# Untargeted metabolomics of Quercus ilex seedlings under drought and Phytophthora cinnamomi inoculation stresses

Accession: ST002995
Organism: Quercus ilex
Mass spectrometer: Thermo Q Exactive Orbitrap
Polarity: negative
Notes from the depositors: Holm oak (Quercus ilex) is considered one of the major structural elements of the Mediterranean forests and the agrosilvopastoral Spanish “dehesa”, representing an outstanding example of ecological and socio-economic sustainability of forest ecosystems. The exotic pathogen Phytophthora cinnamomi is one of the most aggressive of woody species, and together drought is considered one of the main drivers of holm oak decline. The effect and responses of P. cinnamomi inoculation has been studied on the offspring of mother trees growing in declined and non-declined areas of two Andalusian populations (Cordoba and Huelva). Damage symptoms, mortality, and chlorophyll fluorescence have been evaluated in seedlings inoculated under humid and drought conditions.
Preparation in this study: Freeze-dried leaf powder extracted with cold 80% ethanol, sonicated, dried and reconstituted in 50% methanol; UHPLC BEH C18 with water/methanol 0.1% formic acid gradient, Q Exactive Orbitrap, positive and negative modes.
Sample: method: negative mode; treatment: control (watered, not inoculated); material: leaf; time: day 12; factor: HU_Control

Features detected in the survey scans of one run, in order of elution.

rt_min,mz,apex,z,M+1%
8.83,426.9673,8.7e5,-,-
8.84,110.9757,5.9e6,-,-
8.84,391.3062,1.9e6,1,24
8.85,543.2804,1.6e6,1,32
8.85,78.9589,2.1e6,-,-
8.85,827.4428,1.2e6,1,48
8.86,112.9819,4.1e6,-,-
8.86,117.9285,2.8e6,-,-
8.86,102.9567,1.4e6,-,-
8.86,459.2022,1.1e6,1,28
8.86,99.9256,9.5e5,-,-
8.86,112.4195,8.6e5,-,-
8.86,456.2187,1.6e6,1,23
8.89,445.2439,2.1e6,1,31
8.89,98.9390,9.8e5,-,-
8.89,78.9589,2.1e6,-,-
8.90,112.9816,3.5e6,-,-
8.90,839.4427,1.7e6,1,45
8.90,89.0243,1.3e6,-,-
8.91,269.1215,1.8e6,-,-
8.92,412.9660,1.8e6,1,11
8.92,113.5556,9.5e5,-,-
8.92,112.4195,9.4e5,-,-
8.92,395.2434,8.6e5,1,27
8.93,543.2805,1.9e6,1,29
8.93,389.2905,3.0e6,1,21
8.93,335.2224,1.3e6,1,26
8.94,154.9734,4.4e6,-,-
8.94,977.4331,1.9e6,1,42
8.94,927.4043,1.4e6,1,77
8.95,893.4300,1.8e6,1,46
8.95,113.5559,1.0e6,-,-
8.95,93.4985,8.8e5,-,-
8.95,831.4300,8.0e5,1,50
8.95,93.4967,8.4e5,-,-
8.95,248.9737,8.0e5,-,-
8.96,113.0243,1.1e6,-,-
8.98,110.9757,5.4e6,-,-
8.98,561.2804,8.3e5,1,22
9.00,112.9816,3.3e6,-,-
9.00,89.0243,1.1e6,-,-
9.00,113.5547,8.4e5,-,-
9.00,102.9566,1.4e6,-,-
9.01,110.9757,5.5e6,-,-
9.01,839.4428,8.9e5,1,49
9.03,166.9935,6.5e6,-,-
9.03,977.4334,1.7e6,1,55
9.03,893.4300,1.5e6,1,50
9.03,831.4301,8.6e5,1,53
9.03,93.4985,8.3e5,-,-
9.03,93.4967,7.6e5,-,-
9.04,927.4044,1.4e6,1,58
9.04,629.2788,8.5e5,-,-
9.04,561.2922,3.7e6,1,31
9.04,627.2628,2.9e6,1,37
9.04,269.1215,2.7e6,1,14
9.05,110.9757,5.4e6,-,-
9.06,99.9256,8.6e5,-,-
9.06,389.2904,8.6e5,1,23
9.07,445.2439,1.8e6,1,24
9.07,543.2804,9.0e5,1,32
9.07,280.8979,8.9e5,-,-
9.08,78.9589,1.9e6,-,-
9.08,110.9757,5.5e6,-,-
9.08,112.9816,3.6e6,-,-
9.09,112.4195,1.0e6,-,-
9.09,446.2673,8.0e5,1,26
9.10,112.9821,4.1e6,-,-
9.10,679.4055,1.4e6,1,43
9.10,89.0243,1.2e6,-,-
9.10,78.9589,2.0e6,-,-
9.11,112.9818,3.7e6,-,-
9.11,763.3879,2.6e6,1,45
9.11,513.2673,8.1e5,1,34
9.11,575.3068,1.0e6,1,25
9.13,78.9589,1.8e6,-,-
9.13,102.9567,1.5e6,-,-
9.13,309.2068,1.2e6,1,18
9.13,113.5559,9.9e5,-,-
9.13,112.4206,9.1e5,-,-
9.14,349.2147,1.5e6,1,29
9.14,112.4178,7.8e5,-,-
9.15,78.9589,2.0e6,-,-
9.15,112.9813,3.6e6,-,-
9.15,89.0243,1.1e6,-,-
9.15,113.5560,8.4e5,-,-
9.16,110.9757,5.7e6,-,-
9.16,102.9567,1.5e6,-,-
9.18,112.9896,3.5e6,-,-
9.18,575.2707,9.5e5,-,-
9.18,99.9256,9.5e5,-,-
9.18,781.3464,9.9e5,1,44
9.18,112.4190,8.8e5,-,-
9.19,763.3880,3.6e6,1,45
9.19,112.9817,3.4e6,-,-
9.19,259.0432,9.7e5,-,-
9.19,289.0715,9.4e5,-,-
9.20,629.2786,1.6e6,1,30
9.21,561.2912,7.6e6,1,32
9.21,825.4636,3.5e6,1,53
9.21,78.9589,2.2e6,-,-
9.21,239.0672,2.0e6,1,9
9.21,102.9567,1.3e6,-,-
9.21,893.4510,1.2e6,1,48
9.22,269.1310,4.2e6,1,17
9.22,575.3065,1.0e6,1,36
9.22,89.0243,1.1e6,-,-
9.23,110.9757,5.9e6,-,-
9.24,233.1544,2.2e6,1,23
9.24,102.9567,1.4e6,-,-
9.24,113.5559,9.0e5,-,-
9.24,112.4207,8.5e5,-,-
9.25,112.9818,3.3e6,-,-
9.26,112.9818,3.9e6,-,-
9.27,144.9233,3.6e6,-,-
9.27,102.9318,1.0e6,-,-
9.27,98.9390,1.0e6,-,-
9.28,110.9757,6.0e6,-,-
9.29,112.9818,3.6e6,-,-
9.29,99.9256,9.7e5,-,-
9.30,102.9567,1.7e6,-,-
9.31,110.9757,6.0e6,-,-
9.31,78.9589,1.9e6,-,-
9.31,112.4189,8.0e5,-,-
9.32,112.9821,3.5e6,-,-
9.32,387.2861,1.4e6,1,21
9.33,113.0242,8.5e5,-,-
9.33,283.1371,1.7e6,1,16
9.34,184.9157,1.1e6,-,-
9.35,112.9813,3.4e6,-,-
9.36,533.3479,4.1e6,1,35
9.36,487.3425,3.9e6,1,30
9.36,555.3297,1.8e6,1,34
9.38,112.9813,3.1e6,-,-
9.39,78.9589,1.8e6,-,-
9.39,113.5550,9.9e5,-,-
9.40,89.0243,1.2e6,-,-
9.40,825.4637,6.7e6,1,44
9.40,893.4511,2.1e6,1,53
9.41,113.5558,1.2e6,-,-
9.41,112.4199,1.2e6,-,-
9.42,112.9817,3.4e6,-,-
9.42,78.9589,1.8e6,-,-
9.42,427.2333,1.4e6,1,24
9.44,102.9567,1.6e6,-,-
9.44,113.5550,1.0e6,-,-
9.45,277.1442,1.1e6,1,17
9.45,98.9390,9.6e5,-,-
9.46,112.9819,3.7e6,-,-
9.46,78.9589,1.9e6,-,-
9.47,112.9816,3.3e6,-,-
9.49,89.0243,9.9e5,-,-
9.49,99.9256,9.5e5,-,-
9.51,98.9390,1.0e6,-,-
9.51,78.9589,2.0e6,-,-
9.52,113.5560,1.0e6,-,-
9.55,98.9390,1.1e6,-,-
9.57,89.0243,1.0e6,-,-
9.57,113.0243,8.7e5,-,-
9.58,112.9896,3.4e6,-,-
9.58,269.1310,7.6e5,1,19
9.59,313.2381,1.2e6,1,20
9.59,102.9567,1.6e6,-,-
9.60,112.9815,3.7e6,-,-
9.60,221.1545,2.2e6,1,15
9.61,112.4200,1.3e6,-,-
9.62,422.3273,2.3e6,1,32
9.65,112.9816,4.5e6,-,-
9.65,78.9589,2.1e6,-,-
9.66,89.0243,9.4e5,-,-
9.67,113.5556,9.4e5,-,-
9.68,110.9757,6.5e6,-,-
9.68,102.9567,1.5e6,-,-
9.68,198.9314,8.2e5,-,-
9.69,112.9821,4.2e6,-,-
9.69,361.1992,4.1e6,1,20
9.69,78.9589,2.0e6,-,-
9.69,429.1866,1.6e6,1,22
9.69,98.9390,9.7e5,-,-
9.70,102.9567,1.7e6,-,-
9.70,89.0243,1.1e6,-,-
9.70,259.0432,9.8e5,-,-
9.70,289.0715,9.3e5,-,-
9.70,112.4190,8.8e5,-,-
9.70,110.9757,6.3e6,-,-
9.72,78.9589,1.8e6,-,-
9.75,112.9895,3.5e6,-,-
9.75,365.1399,1.2e6,1,24
9.75,633.3788,1.2e6,1,44
9.75,112.4191,1.1e6,-,-
9.76,99.9256,9.9e5,-,-
9.76,110.9757,6.5e6,-,-
9.76,113.5559,1.1e6,-,-
9.76,112.4199,9.5e5,-,-
9.77,250.1446,7.7e6,1,16
9.77,669.3487,2.7e6,1,37
9.77,98.9390,1.0e6,-,-
9.79,78.9589,1.9e6,-,-
9.79,132.9233,7.8e5,-,-
9.79,315.2537,7.7e5,1,23
